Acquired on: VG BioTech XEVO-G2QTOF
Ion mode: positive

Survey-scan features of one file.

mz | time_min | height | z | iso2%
117.033 | 2.43 | 1.1e3 | 1 | -
136.050 | 2.43 | 1.2e2 | - | -
79.054 | 2.43 | 9.3e1 | - | -
90.042 | 2.43 | 7.3e1 | - | -
163.039 | 2.43 | 7.7e3 | 1 | -
251.139 | 2.43 | 7.1e3 | 1 | 3
145.028 | 2.43 | 2.0e3 | 1 | -
234.113 | 2.43 | 1.7e3 | 1 | -
89.107 | 2.43 | 1.2e3 | 1 | -
89.038 | 2.43 | 4.6e2 | - | -
115.084 | 2.44 | 1.7e2 | - | -
107.049 | 2.44 | 1.5e2 | - | -
72.081 | 2.45 | 5.6e2 | - | -
250.185 | 2.46 | 6.1e1 | - | -
249.124 | 2.48 | 1.4e2 | - | -
232.101 | 2.48 | 1.3e2 | - | -
117.033 | 2.57 | 2.1e1 | - | -
79.053 | 2.68 | 4.4e1 | - | -
135.043 | 2.69 | 1.2e3 | 1 | -
89.038 | 2.69 | 6.7e2 | - | -
163.039 | 2.70 | 3.9e3 | - | -
145.028 | 2.70 | 1.8e3 | - | -
117.033 | 2.70 | 9.3e2 | 1 | -
146.028 | 2.70 | 1.4e2 | - | -
90.043 | 2.70 | 1.3e2 | - | -
107.051 | 2.70 | 1.0e2 | - | -
115.054 | 2.78 | 1.8e2 | - | -
79.054 | 2.82 | 6.6e2 | - | -
91.053 | 2.82 | 3.6e2 | - | -
77.039 | 2.82 | 3.5e2 | - | -
104.058 | 2.82 | 1.7e2 | - | -
135.080 | 2.83 | 1.3e4 | 1 | -
105.070 | 2.83 | 3.6e3 | 1 | -
103.054 | 2.83 | 9.0e2 | - | -
107.084 | 2.83 | 6.6e1 | - | -
92.061 | 2.85 | 9.0e1 | - | -
163.038 | 3.07 | 6.1e3 | 1 | -
145.028 | 3.07 | 2.4e3 | 1 | -
135.043 | 3.07 | 1.8e3 | - | -
117.033 | 3.08 | 1.4e3 | 1 | -
107.047 | 3.08 | 2.3e2 | - | -
89.038 | 3.09 | 9.9e2 | - | -
77.036 | 3.09 | 9.5e1 | - | -
79.054 | 3.10 | 9.4e1 | - | -
287.055 | 3.17 | 3.3e3 | - | -
85.025 | 3.19 | 5.0e1 | - | -
145.027 | 3.22 | 7.7e2 | - | -
89.041 | 3.22 | 8.7e1 | - | -
473.265 | 3.34 | 4.2e1 | - | -
145.028 | 3.41 | 5.7e2 | - | -
117.034 | 3.41 | 2.8e2 | - | -
89.038 | 3.41 | 2.1e2 | - | -
107.048 | 3.41 | 8.9e1 | - | -
163.039 | 3.42 | 1.1e3 | 1 | -
135.041 | 3.42 | 2.7e2 | - | -
135.046 | 3.42 | 1.7e2 | - | -
470.238 | 3.46 | 3.3e2 | - | -
119.049 | 3.52 | 3.5e2 | - | -
235.180 | 3.58 | 1.4e3 | - | -
86.096 | 3.59 | 9.3e2 | 1 | -
236.185 | 3.60 | 2.0e2 | - | -
235.178 | 3.62 | 3.9e2 | - | -
131.049 | 3.75 | 9.1e2 | - | -
303.050 | 3.90 | 1.3e4 | 1 | 3
71.048 | 3.90 | 8.6e1 | - | -
611.163 | 3.91 | 2.6e3 | - | -
465.104 | 3.91 | 2.2e3 | - | -
85.028 | 3.91 | 2.4e2 | - | -
147.066 | 3.91 | 1.2e2 | - | -
449.099 | 3.94 | 1.3e2 | - | -
287.055 | 4.09 | 1.4e3 | - | -
85.030 | 4.09 | 3.4e1 | - | -
287.055 | 4.18 | 9.6e3 | 1 | 2
449.109 | 4.18 | 1.6e3 | - | -
596.167 | 4.18 | 6.3e2 | 1 | -
129.055 | 4.18 | 3.0e2 | - | -
147.063 | 4.18 | 2.2e2 | - | -
85.030 | 4.18 | 1.7e2 | - | -
433.113 | 4.18 | 1.6e2 | - | -
71.048 | 4.21 | 7.7e1 | - | -
287.060 | 4.27 | 3.7e2 | - | -
593.294 | 4.28 | 1.4e2 | - | -
314.139 | 4.36 | 3.9e2 | - | -
563.191 | 4.38 | 2.2e2 | - | -
177.059 | 4.38 | 1.9e2 | - | -
562.196 | 4.38 | 4.4e2 | - | -
576.297 | 4.52 | 7.6e2 | - | -
558.283 | 4.52 | 9.1e1 | - | -
122.026 | 4.52 | 6.4e1 | - | -
169.085 | 4.62 | 4.3e2 | - | -
171.079 | 4.62 | 1.8e2 | - | -
123.079 | 4.62 | 1.4e2 | - | -
609.295 | 4.63 | 8.2e2 | - | -
608.273 | 4.64 | 2.3e2 | - | -
169.084 | 4.84 | 1.0e2 | - | -
810.348 | 4.97 | 2.5e3 | - | -
145.060 | 4.97 | 2.1e2 | - | -
169.087 | 5.02 | 5.3e2 | - | -
755.330 | 5.03 | 3.1e2 | - | -
170.089 | 5.31 | 2.3e2 | - | -
547.199 | 5.39 | 3.6e2 | - | -
281.153 | 5.39 | 9.5e1 | - | -
1201.453 | 5.41 | 2.6e3 | 1 | -
504.270 | 5.41 | 4.6e2 | - | -
468.246 | 5.41 | 1.7e2 | - | -
169.085 | 5.42 | 2.1e3 | - | -
583.222 | 5.42 | 1.3e3 | - | -
485.254 | 5.44 | 1.1e3 | - | -
1068.452 | 5.44 | 7.4e1 | - | -
1183.453 | 5.44 | 7.1e1 | - | -
503.263 | 5.45 | 1.7e3 | - | -
1121.492 | 5.45 | 7.7e2 | - | -
467.241 | 5.45 | 6.7e2 | - | -
504.255 | 5.45 | 2.4e2 | - | -
317.179 | 5.45 | 2.1e2 | - | -
299.163 | 5.45 | 2.0e2 | - | -
431.211 | 5.45 | 1.4e2 | - | -
1123.539 | 5.45 | 9.7e1 | - | -
565.209 | 5.46 | 2.5e2 | - | -
170.090 | 5.46 | 2.2e2 | - | -
1103.508 | 5.46 | 2.2e2 | - | -
125.060 | 5.48 | 8.3e1 | - | -
123.080 | 5.55 | 6.1e2 | - | -
125.094 | 5.55 | 3.0e2 | - | -
197.131 | 5.76 | 3.3e1 | - | -
281.145 | 5.77 | 2.5e1 | - | -
195.116 | 5.80 | 5.4e1 | - | -
567.226 | 5.81 | 2.7e3 | 1 | -
170.087 | 5.81 | 3.3e2 | - | -
397.218 | 5.81 | 1.1e2 | - | -
147.118 | 5.81 | 5.3e1 | - | -
107.088 | 5.81 | 5.2e1 | - | -
123.081 | 5.83 | 3.0e2 | - | -
405.243 | 5.83 | 6.5e1 | - | -
145.099 | 5.83 | 6.0e1 | - | -
169.085 | 5.84 | 2.9e3 | 1 | 2
123.079 | 5.84 | 3.5e2 | - | -
433.239 | 5.84 | 3.2e2 | 1 | -
191.104 | 5.84 | 1.0e2 | - | -
107.082 | 5.84 | 7.0e1 | - | -
125.094 | 5.85 | 5.0e2 | - | -
531.203 | 5.85 | 2.2e2 | - | -
151.072 | 5.85 | 1.1e2 | - | -
469.259 | 5.85 | 1.1e2 | - | -
125.060 | 5.85 | 8.6e1 | - | -
149.095 | 5.89 | 4.0e1 | - | -
569.212 | 5.90 | 1.6e2 | - | -
209.128 | 5.91 | 5.6e1 | - | -
570.232 | 5.91 | 4.2e1 | - | -
550.218 | 5.93 | 5.8e1 | - | -
379.116 | 5.93 | 2.5e1 | - | -
281.155 | 6.03 | 1.9e2 | - | -
169.085 | 6.04 | 1.6e3 | - | -
485.252 | 6.04 | 1.2e3 | 1 | -
125.096 | 6.06 | 1.1e2 | - | -
123.081 | 6.07 | 1.1e2 | - | -
169.086 | 6.23 | 1.3e2 | - | -
515.203 | 6.44 | 2.1e2 | - | -
265.158 | 6.58 | 1.0e2 | - | -
133.101 | 6.69 | 1.9e2 | - | -
256.225 | 6.69 | 1.2e2 | - | -
123.080 | 6.70 | 4.2e2 | - | -
159.114 | 6.70 | 2.8e2 | - | -
256.211 | 6.70 | 8.4e1 | - | -
423.288 | 6.71 | 1.9e3 | 1 | -
406.289 | 6.71 | 1.4e2 | - | -
169.085 | 6.72 | 1.0e3 | 1 | -
405.277 | 6.72 | 5.0e2 | - | -
125.095 | 6.72 | 4.0e2 | 1 | -
209.131 | 6.72 | 6.4e1 | - | -
171.118 | 6.72 | 4.9e1 | - | -
255.212 | 6.74 | 5.1e2 | - | -
251.177 | 6.74 | 1.6e2 | - | -
157.096 | 6.74 | 9.1e1 | - | -
155.083 | 6.75 | 9.2e1 | - | -
195.120 | 6.75 | 3.8e1 | - | -
397.217 | 6.88 | 4.0e2 | - | -
247.147 | 6.88 | 3.2e2 | - | -
125.094 | 6.88 | 1.6e2 | - | -
248.148 | 6.88 | 9.8e1 | - | -
973.531 | 6.92 | 3.0e4 | 1 | -
469.259 | 6.92 | 1.3e4 | 1 | 7
283.170 | 6.92 | 7.5e3 | 1 | -
169.086 | 6.92 | 5.4e3 | - | -
433.237 | 6.92 | 4.7e3 | - | -
265.159 | 6.92 | 3.6e3 | 1 | -
451.249 | 6.92 | 2.8e3 | 1 | -
301.180 | 6.92 | 2.3e3 | 1 | -
976.543 | 6.92 | 2.0e3 | - | -
415.227 | 6.92 | 1.5e3 | 1 | -
956.528 | 6.92 | 6.9e2 | - | -
171.081 | 6.92 | 5.9e2 | - | -
263.145 | 6.92 | 4.5e2 | - | -
435.238 | 6.92 | 2.3e2 | - | -
170.092 | 6.93 | 3.7e2 | - | -
938.542 | 6.93 | 1.8e2 | - | -
97.064 | 7.22 | 3.1e1 | - | -
415.222 | 7.23 | 4.2e2 | 1 | -
263.139 | 7.24 | 1.0e2 | - | -
415.236 | 7.24 | 1.0e2 | - | -
